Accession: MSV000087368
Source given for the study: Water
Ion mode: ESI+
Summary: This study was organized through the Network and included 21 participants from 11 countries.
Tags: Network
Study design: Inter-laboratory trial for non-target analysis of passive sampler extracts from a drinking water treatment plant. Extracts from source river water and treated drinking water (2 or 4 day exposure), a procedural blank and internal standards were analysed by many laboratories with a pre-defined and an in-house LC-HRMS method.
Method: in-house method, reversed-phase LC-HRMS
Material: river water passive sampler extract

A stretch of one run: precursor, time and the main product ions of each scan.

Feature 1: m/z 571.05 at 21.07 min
513.2607	71
515.1772	68
515.2090	69
515.2281	100
515.2377	81
515.2473	76
515.2568	82
517.2409	81
517.2601	76
527.2313	83
531.2231	70
533.2344	72
555.2490	76
559.2357	65

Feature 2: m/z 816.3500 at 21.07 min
653.2416	8
663.1717	15
663.1825	34
663.2006	100
663.2114	73
663.2332	26
663.2476	10
664.1735	8
664.1916	29
664.2025	50
664.2169	26
664.2314	11
665.2014	13
665.2195	8

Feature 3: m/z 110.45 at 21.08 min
51.0215	19
55.9338	100
56.9410	17
57.9337	40
58.0641	96
59.0708	32
59.0730	28
62.9277	29
65.0377	19
67.0525	14
72.9356	41
77.0370	36
81.9367	78
91.0522	29

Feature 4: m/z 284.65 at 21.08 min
105.0678	76
105.0706	92
107.0848	90
119.0821	100
119.0867	85
131.0839	82
133.0991	71
143.0818	84
143.0851	70
145.0973	88
145.1007	83
147.0792	68
157.0971	90
173.0945	83

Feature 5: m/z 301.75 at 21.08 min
81.0672	73
95.0840	67
105.0678	66
119.0821	76
119.0852	84
131.0823	64
133.0991	64
143.0835	73
145.0990	100
157.0971	92
157.1024	68
169.0987	66
171.1128	72
185.1289	65

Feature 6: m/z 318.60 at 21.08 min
105.0692	96
107.0833	92
119.0821	100
131.0839	63
133.0991	89
143.0835	63
145.0973	96
145.1007	85
157.0971	68
159.1130	63
171.1183	64
173.0964	61
183.1153	63
315.1956	61

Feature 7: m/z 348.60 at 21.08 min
105.0678	58
107.0833	65
107.0863	93
109.0638	56
119.0837	78
133.0991	68
135.0792	69
145.0990	100
147.1149	57
157.0989	61
171.1128	63
173.0945	61
175.1081	66
209.1299	58

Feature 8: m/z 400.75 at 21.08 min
105.0678	64
107.0833	98
119.0852	100
121.0991	73
131.0823	63
133.1008	96
135.0792	65
145.0973	71
147.1115	69
149.0951	65
157.1006	64
159.1130	68
187.1112	71
207.0924	66

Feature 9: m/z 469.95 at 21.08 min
149.0951	66
435.2369	77
439.2469	73
441.1969	63
441.2057	72
441.2263	69
443.1985	76
443.2073	66
447.2152	65
447.2479	67
447.2924	100
457.2073	64
459.1967	71
467.2339	63

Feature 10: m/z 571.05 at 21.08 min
515.2087	81
515.2247	63
515.2311	74
515.2374	79
515.2502	100
516.2449	65
521.2106	77
525.2182	65
529.2412	62
543.2560	61
547.2751	71
549.2475	62
555.2520	64
557.2485	61

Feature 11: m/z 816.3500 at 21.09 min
661.1771	13
661.1843	13
661.1916	14
662.1847	12
663.1966	85
663.2039	100
663.2328	23
664.1876	19
664.2021	47
664.2093	32
664.2166	27
664.2346	18
664.2419	11
721.2861	11

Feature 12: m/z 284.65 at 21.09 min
105.0663	100
119.0821	71
131.0839	78
133.0991	69
143.0835	69
145.0990	78
157.0971	67
157.1006	70
159.1148	58
171.1128	54
171.1165	65
183.1153	61
185.1308	63
189.0905	55

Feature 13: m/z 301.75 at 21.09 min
81.0672	62
105.0663	77
119.0821	58
119.0867	68
131.0823	100
131.0855	60
133.0991	57
145.0990	67
157.0971	76
157.1006	56
169.0987	71
171.1110	62
171.1146	74
173.0927	65

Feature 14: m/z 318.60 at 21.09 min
105.0692	100
107.0848	80
119.0821	96
119.0852	96
121.0620	85
133.0991	88
135.0792	85
145.0990	83
157.0971	86
157.1024	86
209.1319	78
313.1774	93
313.1873	79
315.1881	88

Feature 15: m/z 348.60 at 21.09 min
105.0692	77
107.0833	86
119.0806	92
119.0837	100
123.0768	69
133.0991	81
145.0973	95
145.1007	70
149.0934	71
157.0971	74
157.1006	78
159.1148	72
161.0901	71
183.1153	70

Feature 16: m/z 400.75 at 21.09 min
107.0848	100
119.0821	78
119.0852	81
121.0991	66
133.0975	81
135.0792	98
145.1007	65
149.0934	79
157.0989	63
159.1130	71
161.0919	66
187.1093	64
373.2003	64
383.1761	70

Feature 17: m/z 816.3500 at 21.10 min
661.1771	29
661.1843	24
661.1952	22
661.2096	15
662.1811	15
663.1894	61
663.2039	100
663.2364	18
664.1876	23
664.1948	28
664.2057	28
664.2202	21
665.1938	18
740.3073	16

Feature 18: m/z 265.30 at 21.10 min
105.0663	62
107.0848	42
119.0836	62
131.0806	44
131.0838	46
133.0991	40
143.0851	61
145.0972	50
157.0988	56
157.1024	46
169.0950	39
171.1164	43
223.0604	100
223.0667	42

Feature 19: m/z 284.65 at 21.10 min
95.0853	60
105.0692	77
107.0833	60
119.0836	100
131.0854	70
133.0975	54
143.0817	72
145.0939	58
145.0972	70
145.1006	70
157.1006	57
159.0811	60
169.1004	56
171.1146	54

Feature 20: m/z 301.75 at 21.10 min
105.0677	80
107.0819	65
119.0836	100
133.0991	67
133.1023	77
143.0817	80
143.0851	72
145.0972	67
145.1006	70
157.0953	72
157.1006	88
159.1183	70
171.1164	62
195.1146	76

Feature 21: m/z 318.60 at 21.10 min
105.0677	80
105.0706	82
119.0836	100
119.0867	79
133.1007	79
135.0792	82
145.0972	76
145.1006	78
157.0988	77
159.1148	82
225.0526	72
225.0589	83
313.1748	74
315.1930	77

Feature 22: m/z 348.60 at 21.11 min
105.0677	62
107.0833	84
119.0821	100
121.0975	61
123.0784	61
133.0991	79
145.0989	68
157.1006	66
161.0936	69
171.1164	64
173.0945	61
173.0982	62
187.1073	66
199.1098	62

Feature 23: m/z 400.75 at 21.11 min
107.0833	80
119.0821	85
121.0990	67
123.0784	78
133.0991	73
135.0792	100
149.0951	69
157.1024	72
159.1130	67
171.1146	69
173.0926	61
175.1099	64
373.2029	72
389.1627	65

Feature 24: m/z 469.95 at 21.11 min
433.1860	63
439.2409	71
441.2262	78
443.2013	73
445.2192	75
447.2032	93
447.2893	100
451.2052	63
453.2383	78
455.2071	63
457.2252	67
457.2522	63
459.2026	73
461.2657	86

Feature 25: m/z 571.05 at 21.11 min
511.2553	64
515.2182	74
515.2341	85
515.2596	59
517.1830	58
517.2309	65
517.2405	64
525.2406	66
547.2520	67
547.2684	68
547.2750	100
547.2816	95
547.2914	82
548.2903	63

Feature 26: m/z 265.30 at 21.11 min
105.0692	100
107.0833	71
119.0836	83
129.0680	59
131.0838	63
142.0759	57
143.0834	73
145.0972	67
155.0818	52
157.0988	84
169.0950	54
169.0986	58
171.1164	65
223.0583	90

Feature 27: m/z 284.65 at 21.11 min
79.0536	63
93.0673	56
93.0687	56
105.0692	66
107.0862	72
119.0821	100
133.0991	62
135.0792	58
143.0834	54
145.0972	79
147.0757	56
157.0988	69
157.1024	68
171.1146	62

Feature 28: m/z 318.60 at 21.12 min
105.0677	100
107.0833	96
119.0806	72
119.0852	97
145.0989	68
157.0971	66
157.1006	74
169.0986	72
171.1146	86
195.1146	67
197.1317	85
225.0526	85
313.1798	74
315.1930	73

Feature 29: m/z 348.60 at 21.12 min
105.0663	61
107.0819	71
107.0862	61
119.0836	100
121.0975	72
131.0838	71
133.0991	59
145.0972	75
157.0988	66
159.1165	59
171.1146	64
173.0963	58
195.1146	58
331.1829	68

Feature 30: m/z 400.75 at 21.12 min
95.0839	63
107.0833	100
119.0836	69
121.0635	68
121.0990	66
133.0975	70
135.0775	69
145.0989	74
157.0988	88
171.1146	67
181.0844	77
373.2083	83
393.1971	65
397.1937	67

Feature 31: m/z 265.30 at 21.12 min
105.0693	79
119.0822	82
119.0868	66
131.0824	76
143.0836	94
145.0991	83
155.0820	70
155.0854	63
157.0990	100
159.1150	67
171.1129	62
171.1166	83
223.0565	75
223.0607	71

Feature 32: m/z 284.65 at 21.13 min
105.0679	100
107.0820	69
107.0849	74
119.0838	90
121.0992	56
131.0824	73
131.0856	57
133.0976	64
135.0793	58
143.0819	59
145.1008	68
157.0990	63
157.1025	63
159.1132	57

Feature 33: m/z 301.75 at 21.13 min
105.0664	90
119.0822	100
121.0976	70
131.0840	77
133.1009	70
135.0793	75
143.0836	89
145.0991	100
159.1132	73
183.1117	71
183.1155	76
195.1148	87
209.1341	73
299.1642	73

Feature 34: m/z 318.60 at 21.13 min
105.0679	82
105.0707	63
107.0834	96
119.0853	100
133.0993	90
145.0991	70
157.0990	94
169.1006	64
171.1148	68
183.1155	65
187.1094	65
213.1241	68
225.0570	65
313.1802	68

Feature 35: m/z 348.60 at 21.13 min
105.0679	80
107.0820	82
107.0849	69
119.0822	95
119.0853	79
121.0976	73
123.0801	72
133.1025	69
135.0793	77
145.0974	100
157.0990	78
173.0910	73
173.0947	93
345.1702	70

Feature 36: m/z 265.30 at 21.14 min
81.0686	58
105.0664	98
119.0838	90
129.0681	55
131.0824	71
133.0993	75
142.0744	55
143.0836	68
145.0991	100
155.0820	57
157.0973	79
157.1008	69
169.0988	52
171.1129	61

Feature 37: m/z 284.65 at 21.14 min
67.0526	54
105.0679	85
107.0834	61
119.0822	100
121.0992	56
131.0824	75
135.0777	59
143.0819	52
145.0991	78
155.0837	57
157.0973	59
157.1008	59
159.1150	57
171.1111	59

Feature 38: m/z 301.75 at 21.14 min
93.0688	55
105.0679	63
105.0707	60
107.0820	53
107.0849	53
119.0838	100
133.0976	60
143.0819	62
145.1008	68
157.0990	66
159.1132	68
161.0956	73
171.1129	54
173.0947	51

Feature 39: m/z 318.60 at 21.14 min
105.0679	80
107.0820	70
109.0639	80
119.0838	78
131.0856	67
133.0993	69
143.0836	67
145.0974	68
157.0990	100
159.1132	70
169.1006	63
199.1100	66
313.1777	64
315.1958	71

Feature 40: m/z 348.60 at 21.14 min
105.0679	86
107.0834	100
119.0822	94
123.0785	64
133.0960	70
135.0777	71
143.0819	85
145.0991	86
157.0990	80
159.0778	65
159.1150	86
161.0956	64
171.1148	69
173.0947	63

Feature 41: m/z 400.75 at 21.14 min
107.0834	86
109.0991	57
119.0822	62
123.0785	61
133.0993	74
135.0793	100
145.0974	64
157.0990	62
159.1150	56
173.0947	58
175.1082	74
181.0846	57
373.1925	67
381.2059	55

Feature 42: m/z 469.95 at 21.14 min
119.0822	100
437.2165	80
439.2385	72
441.1943	74
441.2032	71
441.2209	82
443.1900	80
443.2225	80
453.2179	71
453.2239	76
455.2376	77
457.2107	84
457.2197	83
467.2373	73

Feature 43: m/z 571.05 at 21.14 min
513.1973	51
513.2227	52
513.2449	50
515.2283	48
515.2443	100
515.2602	56
517.2538	52
521.2206	52
523.2322	47
527.2444	57
529.2417	48
531.2719	48
535.2595	52
557.2557	58

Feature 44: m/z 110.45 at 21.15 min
51.0216	17
55.9328	96
56.9410	20
57.9337	41
58.0642	95
59.0719	36
59.9296	17
62.9278	27
65.0366	20
72.9357	51
77.0371	33
79.0512	15
81.9367	100
91.0536	27

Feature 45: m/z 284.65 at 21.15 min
105.0693	91
119.0838	100
121.0976	56
129.0681	58
131.0840	60
143.0836	60
145.1008	84
157.0972	78
157.1008	71
159.1149	54
161.0938	54
169.0988	64
171.1148	75
187.1075	58

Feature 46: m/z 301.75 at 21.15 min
93.0688	79
105.0664	94
105.0693	82
107.0849	98
119.0822	82
119.0853	83
131.0840	93
133.0992	99
143.0836	80
145.0974	100
145.1008	94
157.0990	94
183.1117	94
183.1155	77

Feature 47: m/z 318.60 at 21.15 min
105.0678	72
119.0838	69
123.0800	58
131.0808	60
131.0840	56
133.0976	71
135.0777	57
143.0853	54
145.0974	100
157.0972	64
171.1148	66
183.1155	55
313.1776	55
315.1335	59

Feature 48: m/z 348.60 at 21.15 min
81.0686	59
105.0693	71
107.0834	61
119.0807	77
119.0838	100
133.0960	60
133.1025	65
135.0777	67
145.1008	62
149.0935	60
159.1132	90
173.0928	65
185.0947	66
209.1300	59

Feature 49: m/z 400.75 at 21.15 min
107.0820	66
107.0863	63
119.0853	94
121.1007	79
123.0769	89
133.0992	100
135.0777	90
145.0957	67
145.0991	86
149.0935	75
159.1149	72
161.0938	69
175.1101	65
187.1113	69

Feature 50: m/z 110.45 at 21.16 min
51.0216	17
55.9338	100
56.9400	17
57.9337	49
58.0642	86
59.0719	30
59.9285	13
62.9278	21
65.0378	21
72.9369	44
77.0371	39
79.0525	18
81.9367	79
91.0523	24

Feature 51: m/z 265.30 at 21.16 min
105.0678	93
107.0834	68
107.0863	66
119.0838	90
131.0840	73
143.0836	90
143.0869	75
145.0991	84
155.0837	66
157.0990	100
159.1149	67
169.1006	65
171.1148	61
197.1280	67

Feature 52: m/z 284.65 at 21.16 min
105.0678	100
107.0820	62
119.0838	75
131.0808	49
131.0840	54
133.0976	53
143.0836	66
145.1008	59
157.1008	70
159.1149	71
171.1129	70
171.1184	61
175.1119	52
183.1174	55

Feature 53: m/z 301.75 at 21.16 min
95.0840	60
105.0693	78
107.0834	67
119.0838	88
131.0808	60
131.0856	61
133.0976	64
143.0819	70
145.0991	100
145.1025	70
157.0972	75
159.1132	70
161.0938	85
171.1166	66

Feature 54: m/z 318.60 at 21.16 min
105.0678	79
107.0849	73
119.0822	100
133.1009	80
135.0760	81
145.1008	74
147.0793	76
157.0990	92
171.1129	93
183.1136	79
313.1727	73
313.1826	81
315.1335	84
315.1484	66

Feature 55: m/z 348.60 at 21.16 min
105.0678	74
107.0820	66
107.0849	67
119.0822	100
133.0992	70
135.0793	77
143.0853	68
145.0991	77
157.1008	80
159.1167	76
161.0938	65
171.1148	71
185.0927	63
329.1756	70

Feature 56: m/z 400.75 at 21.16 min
107.0834	94
119.0838	100
123.0769	72
133.0976	75
135.0793	85
151.0714	71
157.1008	74
159.1167	94
161.0938	84
171.1148	100
373.2142	79
375.1912	81
375.2048	80
381.2086	80

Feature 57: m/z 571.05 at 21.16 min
513.2195	58
513.2354	73
515.2155	58
515.2219	60
515.2347	100
515.2538	67
515.2601	91
516.2517	70
541.2263	60
541.2492	67
545.2380	66
545.2478	62
555.2557	63
561.2163	56

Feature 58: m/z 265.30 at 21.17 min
105.0678	98
119.0822	100
119.0852	99
129.0649	60
131.0839	85
143.0818	71
145.0956	69
145.0990	77
157.0972	86
157.1024	70
169.1005	59
171.1147	63
171.1183	62
183.1154	66

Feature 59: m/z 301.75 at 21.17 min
105.0678	93
107.0834	69
119.0822	79
119.0852	84
131.0823	76
133.0975	72
143.0835	84
145.1007	100
147.1167	83
157.0989	74
157.1024	67
169.0969	65
171.1147	89
197.1299	72

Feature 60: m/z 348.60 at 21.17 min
105.0678	91
107.0834	92
107.0863	70
119.0837	100
121.0620	64
133.0992	91
135.0776	85
145.0990	97
157.0989	98
159.0759	65
159.1148	84
161.0937	78
329.1652	79
341.1701	66

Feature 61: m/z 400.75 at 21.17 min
105.0678	66
107.0834	100
119.0852	85
121.0991	70
133.0959	67
135.0792	67
149.0951	66
173.0945	72
373.1977	65
373.2194	72
379.1909	69
381.1974	79
383.2202	73
387.1741	64

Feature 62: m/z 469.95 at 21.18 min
187.1093	82
439.2058	75
443.1985	76
443.2044	85
443.2163	73
453.2146	73
453.2206	70
455.1983	69
455.2193	68
457.2164	100
459.1938	80
461.2628	69
467.2006	72
467.2401	90

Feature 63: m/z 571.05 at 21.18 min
515.2248	70
515.2344	100
515.2471	64
515.2567	51
521.2491	49
525.2087	53
527.2247	46
527.2408	48
529.2090	47
529.2833	53
539.2421	47
553.2458	53
555.2322	48
555.2554	56

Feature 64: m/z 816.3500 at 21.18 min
643.2510	55
647.2879	63
649.2324	64
659.1537	57
659.1609	100
659.1717	80
659.1825	70
677.2001	59
679.2731	65
681.3200	67
699.2457	57
709.2303	57
713.2364	55
740.3112	58

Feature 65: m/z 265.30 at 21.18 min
105.0678	100
105.0707	85
107.0848	63
119.0852	81
131.0823	74
131.0855	75
133.0992	65
143.0835	79
145.0990	82
155.0836	62
157.0972	67
157.1007	95
169.0987	65
171.1147	76

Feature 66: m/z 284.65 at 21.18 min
91.0536	54
105.0692	100
119.0806	67
119.0837	96
119.0867	76
121.1006	49
131.0839	73
133.0975	54
143.0818	63
143.0852	59
145.0990	78
157.0989	74
159.1148	55
169.1005	59

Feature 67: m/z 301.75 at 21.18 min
105.0692	80
107.0848	57
119.0806	58
119.0852	88
131.0839	71
133.0975	58
143.0801	55
143.0835	64
145.0973	100
157.0989	67
159.0794	59
171.1147	57
173.0927	60
213.1260	61

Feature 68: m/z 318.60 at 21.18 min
105.0692	73
107.0834	73
119.0822	78
133.0975	70
145.0990	100
149.0951	68
157.1007	80
159.0794	71
173.1296	72
241.1299	67
313.1824	80
315.1283	88
315.1333	79
315.1906	77

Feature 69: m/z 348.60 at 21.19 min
105.0692	72
107.0834	78
119.0837	100
131.0839	74
133.0992	70
135.0792	81
145.1007	58
157.0989	70
159.1113	57
161.0937	64
171.1128	66
183.1154	57
213.1240	58
331.1575	60

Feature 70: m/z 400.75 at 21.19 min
95.0840	63
107.0834	73
109.0609	64
119.0837	78
121.0991	76
123.0800	65
133.1008	74
135.0792	77
137.0575	69
145.0973	100
157.1007	78
187.1132	66
373.1949	71
375.1801	65

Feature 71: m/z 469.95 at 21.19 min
439.1793	72
439.2205	100
441.2206	72
441.2264	71
443.2044	67
447.1975	70
451.2412	69
455.1953	71
455.2133	71
455.2253	83
457.2134	66
457.2224	66
457.2404	85
463.2127	71

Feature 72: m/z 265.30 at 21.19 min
105.0663	89
105.0692	95
107.0834	69
119.0837	100
119.0868	62
131.0807	61
131.0839	85
133.0975	67
143.0835	85
145.1024	83
155.0836	73
157.1007	88
169.0987	71
171.1165	61

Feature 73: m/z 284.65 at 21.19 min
105.0663	100
107.0819	69
107.0848	85
119.0837	97
121.0620	67
131.0823	84
133.0992	75
143.0835	88
145.0990	81
157.0989	93
159.1149	81
161.0955	72
169.0987	66
171.1165	85

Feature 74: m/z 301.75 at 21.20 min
105.0678	63
105.0707	67
107.0848	65
119.0822	100
119.0852	91
131.0823	66
133.0975	74
133.1024	66
145.0973	91
157.0972	73
159.1149	76
169.0987	73
183.1154	91
195.1147	59

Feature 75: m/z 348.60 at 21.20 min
107.0848	80
119.0822	95
119.0852	85
121.0991	90
123.0784	71
131.0823	93
143.0818	77
145.0956	70
145.1007	74
157.0989	100
159.1131	72
161.0937	83
173.0927	82
183.1154	71

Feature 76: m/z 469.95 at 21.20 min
195.0754	100
441.2235	64
441.2324	57
443.1927	62
443.2192	59
443.2429	68
445.1721	61
449.2186	57
451.1786	59
451.2383	70
451.2472	61
453.2236	69
455.2343	63
459.2118	59

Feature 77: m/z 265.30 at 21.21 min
81.0673	59
105.0692	88
119.0837	100
131.0807	81
131.0839	90
133.0992	69
143.0835	88
145.0990	98
155.0836	64
157.0972	76
157.1007	74
159.1131	64
169.0987	76
171.1128	72

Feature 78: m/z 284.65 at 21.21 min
105.0678	82
107.0834	69
119.0837	100
131.0839	63
133.1008	64
143.0818	63
143.0869	53
145.0973	67
145.1007	66
157.0972	60
159.1149	66
169.0969	49
169.1005	53
173.0964	64

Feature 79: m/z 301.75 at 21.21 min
105.0692	73
107.0834	73
119.0822	80
133.0992	82
143.0835	78
145.0973	99
145.1007	74
157.0972	73
159.1131	72
183.1154	100
185.0945	76
195.1127	70
195.1166	84
199.1119	77

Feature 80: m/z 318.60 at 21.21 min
93.0674	69
105.0678	93
109.0624	70
119.0837	88
131.0807	68
133.0992	66
145.0956	100
145.1024	81
157.0954	76
159.1149	67
171.1147	67
195.1127	75
315.1881	86
315.1956	67

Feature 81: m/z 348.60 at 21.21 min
105.0663	70
105.0692	61
107.0834	68
119.0837	100
123.0815	58
131.0839	78
133.0992	65
135.0776	59
143.0835	57
145.1007	70
157.0989	83
159.1131	58
161.0955	63
183.1135	63

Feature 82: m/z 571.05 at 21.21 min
513.2733	80
513.2796	77
515.2057	77
515.2280	88
515.2375	96
515.2440	80
515.2503	100
517.2216	94
521.2075	72
523.2319	77
527.2183	73
527.2344	83
543.2856	77
551.2697	72

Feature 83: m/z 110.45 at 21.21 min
51.0216	17
55.9338	90
56.9410	17
57.9337	48
58.0642	100
59.0719	35
59.9296	16
62.9278	30
65.0378	24
72.9357	45
77.0371	36
81.9355	100
91.0510	25
91.0537	26

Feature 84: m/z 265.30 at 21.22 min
105.0679	78
107.0849	68
119.0838	87
131.0824	75
131.0856	71
133.0976	75
143.0819	100
145.0974	88
157.0973	72
157.1025	68
159.1150	72
169.0988	71
171.1148	74
183.1155	66

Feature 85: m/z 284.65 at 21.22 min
81.0686	65
105.0664	89
105.0707	71
107.0834	74
119.0822	81
121.0976	62
131.0840	70
133.0976	77
133.1009	100
143.0836	74
145.0991	95
157.0973	72
157.1008	67
159.1132	71

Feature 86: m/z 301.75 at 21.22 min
105.0679	88
105.0722	74
107.0849	87
119.0822	93
119.0868	80
121.0976	73
131.0840	84
133.0993	73
143.0836	92
145.0991	92
157.1008	88
169.0970	88
169.1006	100
195.1128	87

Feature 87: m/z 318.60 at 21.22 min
105.0650	60
105.0693	55
119.0822	100
131.0824	56
133.0993	69
143.0819	59
145.0991	78
169.1006	57
171.1166	56
173.0910	57
183.1155	64
195.1187	53
197.1300	55
315.1510	59

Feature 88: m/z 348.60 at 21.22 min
105.0664	70
119.0822	100
133.0960	68
133.0993	76
143.0819	82
145.0991	90
157.0973	65
157.1008	69
159.1150	79
161.0938	70
171.1166	61
183.1136	62
199.1100	69
329.1756	61

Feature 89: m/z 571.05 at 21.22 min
513.2036	88
513.2163	100
513.2418	99
515.2252	80
515.2347	94
515.2411	84
515.2538	80
515.2634	89
517.2155	87
527.2283	78
535.2692	77
539.2131	84
541.2460	82
543.2598	77

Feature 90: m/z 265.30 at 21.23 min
105.0679	100
107.0820	71
107.0863	66
119.0838	98
131.0840	70
133.0993	76
143.0836	72
145.0991	67
155.0820	57
157.0990	80
159.1132	61
169.1006	73
171.1129	65
183.1155	54

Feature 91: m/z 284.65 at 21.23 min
105.0664	81
105.0693	87
107.0834	63
119.0853	97
131.0824	75
131.0856	62
143.0819	100
143.0853	64
145.0974	64
145.1008	65
157.0990	77
159.1150	75
169.0988	67
171.1148	65
